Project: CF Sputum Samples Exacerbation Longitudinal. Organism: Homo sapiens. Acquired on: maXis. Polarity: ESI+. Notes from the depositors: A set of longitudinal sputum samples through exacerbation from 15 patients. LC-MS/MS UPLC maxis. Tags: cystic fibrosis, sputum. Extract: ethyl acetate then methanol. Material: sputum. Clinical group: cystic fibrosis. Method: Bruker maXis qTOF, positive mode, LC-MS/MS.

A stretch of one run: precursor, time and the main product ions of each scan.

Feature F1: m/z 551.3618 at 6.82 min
mz	rel_int %
115.9608	34
233.0762	19
257.1035	18
267.1530	31
330.8911	17
331.8838	21
376.8522	18
388.8495	19
442.4828	19
445.0443	19
446.8515	18
461.2399	17
461.2784	18
464.3053	19
507.5022	18
507.8430	17
522.3007	20
551.3619	100

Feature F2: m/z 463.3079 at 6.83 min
mz	rel_int %
100.9875	12
102.0905	13
127.0402	18
145.0202	12
273.9554	11
274.9114	13
316.0094	13
321.2194	12
327.4068	15
338.9474	15
364.9668	14
379.1544	16
390.8497	13
395.8348	14
433.2005	16
434.1910	12
461.2121	11
463.3109	100

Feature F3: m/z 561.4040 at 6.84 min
mz	rel_int %
137.0691	23
220.9354	16
245.1295	13
252.1336	13
321.2029	16
360.1088	13
377.8651	17
382.8410	13
416.8346	19
425.8422	15
435.1122	14
461.2585	27
463.3024	15
487.8437	16
488.1206	18
492.2935	15
500.3006	18
561.4068	100

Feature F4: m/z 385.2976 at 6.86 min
mz	rel_int %
153.9518	10
160.9260	10
174.0647	10
214.9222	10
217.1087	11
259.1787	10
270.9365	10
276.0974	12
300.8886	14
320.0305	11
322.8851	11
324.3332	12
327.8967	10
332.8986	13
336.8841	10
339.2076	11
368.8972	10
385.2982	100

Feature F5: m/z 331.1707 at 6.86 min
mz	rel_int %
104.0606	55
112.9894	100
134.9438	62
135.0050	49
136.9324	90
165.0266	58
183.0797	59
184.0745	63
240.1014	57
241.8996	51
248.9425	65
290.8962	71
291.8892	53
294.9745	55
299.8895	69
300.9140	65
311.9117	56
319.3829	51

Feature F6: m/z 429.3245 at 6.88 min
mz	rel_int %
105.1128	15
156.1454	15
162.9457	14
174.1495	46
194.0124	12
267.1595	13
269.1181	13
284.2957	14
300.8898	12
301.9022	13
309.8589	15
313.3404	13
324.2419	12
324.3272	23
339.2257	12
368.2019	12
375.3546	17
429.3271	100

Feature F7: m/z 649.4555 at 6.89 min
mz	rel_int %
120.1034	33
133.0918	26
151.0860	28
166.0919	24
262.0800	26
293.1734	25
307.2964	28
347.1897	27
349.8946	26
374.0641	38
390.7238	27
435.2284	27
512.3108	26
557.7878	25
568.7742	26
601.0536	29
605.2227	29
649.4599	100

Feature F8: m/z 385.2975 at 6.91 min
mz	rel_int %
140.1510	31
163.1529	36
201.0740	31
214.9164	29
246.9400	35
254.9317	31
267.1644	80
282.2758	29
290.9023	34
291.1417	33
303.1940	56
318.8602	33
325.3333	39
329.3904	34
332.4024	32
335.0456	32
360.2448	35
385.2979	100

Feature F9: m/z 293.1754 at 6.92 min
mz	rel_int %
94.0722	22
118.9209	41
136.9313	87
154.9440	100
162.9521	24
172.9501	45
175.9577	38
179.9800	24
181.0871	24
184.9073	23
187.9535	28
190.9650	24
198.9718	23
204.9115	27
221.9312	24
250.9026	26
261.9194	27
278.9387	24

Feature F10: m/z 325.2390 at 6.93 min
mz	rel_int %
127.0587	29
136.9347	32
149.0162	29
177.0550	31
184.0771	27
186.2220	100
190.9613	39
192.8858	36
192.9576	34
218.8938	27
226.9104	54
234.9408	34
245.8911	34
252.8989	37
252.9464	30
256.8961	34
308.2914	30
323.2679	28

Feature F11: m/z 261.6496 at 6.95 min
mz	rel_int %
154.9398	42
167.9567	43
173.0500	41
174.9507	54
180.9502	93
198.9556	41
200.9285	100
202.9278	74
218.9374	93
226.2660	46
230.9270	51
234.2048	52
236.9523	85
238.9567	41
239.9349	50
243.2200	42
252.9464	44
254.9631	42

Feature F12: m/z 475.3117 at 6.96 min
mz	rel_int %
144.0822	8
177.1106	5
190.0548	6
273.0601	5
320.9034	5
351.1951	8
375.2043	6
379.8523	5
404.9862	5
405.8598	7
414.4124	6
433.1880	6
433.7309	6
458.2145	5
473.1907	5
473.2917	6
473.3507	100
475.3159	40

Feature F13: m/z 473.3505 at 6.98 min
mz	rel_int %
239.9411	15
266.8929	16
292.9068	19
294.1445	17
301.2179	15
311.2197	16
313.8479	20
321.2243	17
337.2207	16
346.8783	17
392.8668	17
394.8693	15
405.2481	19
410.8709	15
419.1865	17
419.9773	21
451.1445	15
473.3513	100

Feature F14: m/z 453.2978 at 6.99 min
mz	rel_int %
221.1432	10
295.1967	12
331.9273	11
337.8748	9
351.1988	11
352.9016	10
354.8671	18
362.8559	9
370.8934	15
371.1866	11
399.2156	10
405.1785	10
407.0234	9
409.8711	13
414.0235	10
414.2706	9
450.7895	10
453.2990	100

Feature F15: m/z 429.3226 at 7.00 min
mz	rel_int %
124.0836	8
279.9401	8
311.2977	100
312.2980	21
312.9213	10
314.8571	6
316.1615	7
321.2136	7
333.7318	7
337.1808	8
337.6727	7
338.8742	7
341.1568	8
352.8775	7
357.8652	7
369.2184	6
418.3231	7
429.3238	59

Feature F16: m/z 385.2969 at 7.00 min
mz	rel_int %
125.0032	11
133.0869	15
154.9411	9
264.8679	11
273.9619	15
281.8847	11
282.3092	10
291.8926	11
301.8814	10
324.3243	11
329.8746	10
332.0651	10
332.2501	11
337.2275	12
338.8925	15
350.8893	9
365.8913	11
385.2969	100

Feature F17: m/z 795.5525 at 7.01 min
mz	rel_int %
133.0914	5
184.0760	32
195.0109	8
487.3251	5
510.4071	5
524.7870	5
576.7618	5
615.5729	5
633.7026	6
651.7652	6
678.2720	5
730.6955	5
735.5291	6
737.5437	5
739.5233	5
792.6052	5
793.5690	6
795.5552	100

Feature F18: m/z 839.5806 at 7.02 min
mz	rel_int %
104.1052	22
107.9702	22
124.0393	20
134.0829	18
147.9855	28
184.0774	50
218.9203	18
342.3194	18
409.7905	20
658.7446	21
663.0372	27
736.6900	25
749.4987	17
751.3141	17
776.5536	17
835.5353	22
837.6767	23
839.5782	100

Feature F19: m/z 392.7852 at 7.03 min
mz	rel_int %
149.0259	70
253.1617	46
273.1522	40
274.8620	50
291.8994	38
295.1967	46
309.8659	50
331.3836	53
338.2064	42
339.2208	100
340.2347	42
353.9192	45
362.2685	50
372.2638	48
372.7709	40
377.9050	61
381.2959	80
381.7787	41

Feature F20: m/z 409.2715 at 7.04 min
mz	rel_int %
133.0914	23
174.1304	22
184.0810	24
253.1459	23
264.2710	21
300.8691	26
306.9232	22
322.8994	26
331.2177	21
336.8841	22
337.2072	37
345.2125	28
352.8667	23
359.2620	38
371.7697	23
388.8965	44
407.2322	24
409.2725	100

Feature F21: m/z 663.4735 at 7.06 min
mz	rel_int %
144.1061	4
184.0774	3
200.9283	3
213.1113	3
221.1196	3
308.9907	4
314.0877	3
332.7291	3
334.9217	4
463.1996	3
476.7511	4
504.1631	4
548.7577	5
549.1960	4
552.2505	3
620.2727	3
659.5979	3
663.4736	100

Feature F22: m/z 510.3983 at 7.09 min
mz	rel_int %
104.1086	100
105.1087	12
125.0011	27
128.1445	13
181.0289	14
184.0741	75
185.0786	22
240.1045	20
299.9344	15
312.9248	11
340.1246	12
341.3038	31
358.1589	11
404.8661	12
421.3162	13
469.1811	12
508.3836	24
510.4014	73

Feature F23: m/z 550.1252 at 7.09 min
mz	rel_int %
115.9608	17
208.0008	32
233.2190	19
237.0643	16
301.1315	17
305.2310	20
372.2802	21
438.2021	16
444.8638	18
457.9717	17
459.2802	16
461.2870	17
493.0703	21
509.0978	100
510.0993	20
511.0942	45
519.2805	17
527.4347	16

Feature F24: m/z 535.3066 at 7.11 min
mz	rel_int %
131.0900	11
176.9921	31
195.0047	100
269.0365	15
313.2206	12
341.3120	24
342.3091	25
343.0636	13
353.9267	11
359.7916	11
443.2524	15
461.1630	11
461.2735	11
473.3157	21
474.3066	23
490.3745	14
517.2902	13
535.3036	25

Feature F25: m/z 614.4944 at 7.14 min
mz	rel_int %
133.0855	100
169.0857	38
177.1106	41
239.2418	45
249.0619	43
253.0066	32
259.1371	35
327.1979	35
359.2520	31
415.2595	76
449.8730	30
456.8820	30
459.1479	39
465.2407	36
470.8336	40
478.7695	34
509.8003	50
568.2570	37

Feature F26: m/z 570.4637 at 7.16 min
mz	rel_int %
104.1032	28
107.9702	33
133.0862	100
135.1034	33
157.0191	29
177.1095	36
178.1238	34
215.1323	27
239.1556	30
357.1013	30
371.2323	39
395.4706	34
454.8764	27
489.1369	33
495.8235	38
511.2393	28
513.7939	28
531.9418	41

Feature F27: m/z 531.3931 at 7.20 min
mz	rel_int %
156.1400	2
170.0887	2
174.1619	2
213.0531	2
267.1205	2
268.0320	2
330.8730	2
332.2247	2
339.0574	2
354.8896	2
374.8554	2
376.9024	2
406.8628	2
433.9754	3
444.8527	2
462.9469	2
474.1733	2
531.3935	100

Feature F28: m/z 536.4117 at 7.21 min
mz	rel_int %
104.1073	100
105.1128	27
163.1198	36
163.9979	33
166.0688	28
176.1531	28
184.0733	36
224.9895	27
255.1351	36
321.2136	30
322.9638	32
341.3185	42
427.1739	31
429.2372	29
435.3945	28
469.3061	30
533.3875	41
536.4127	47

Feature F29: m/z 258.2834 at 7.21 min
mz	rel_int %
98.9578	43
101.9538	41
106.0740	46
140.9248	47
179.9693	50
188.0763	44
191.9444	62
194.9149	100
198.9231	68
200.9278	73
214.9222	46
218.9452	53
219.9323	48
234.9418	66
236.9479	77
237.9438	50
252.9570	98
254.9642	53

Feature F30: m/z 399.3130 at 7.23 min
mz	rel_int %
104.1073	12
169.0521	7
184.0747	7
196.9340	7
210.9783	7
239.0202	7
240.9441	7
243.9064	7
246.1588	7
246.8931	7
282.8947	7
282.9483	6
299.1938	7
311.2983	10
313.2095	12
330.8983	8
331.2179	8
399.3130	100
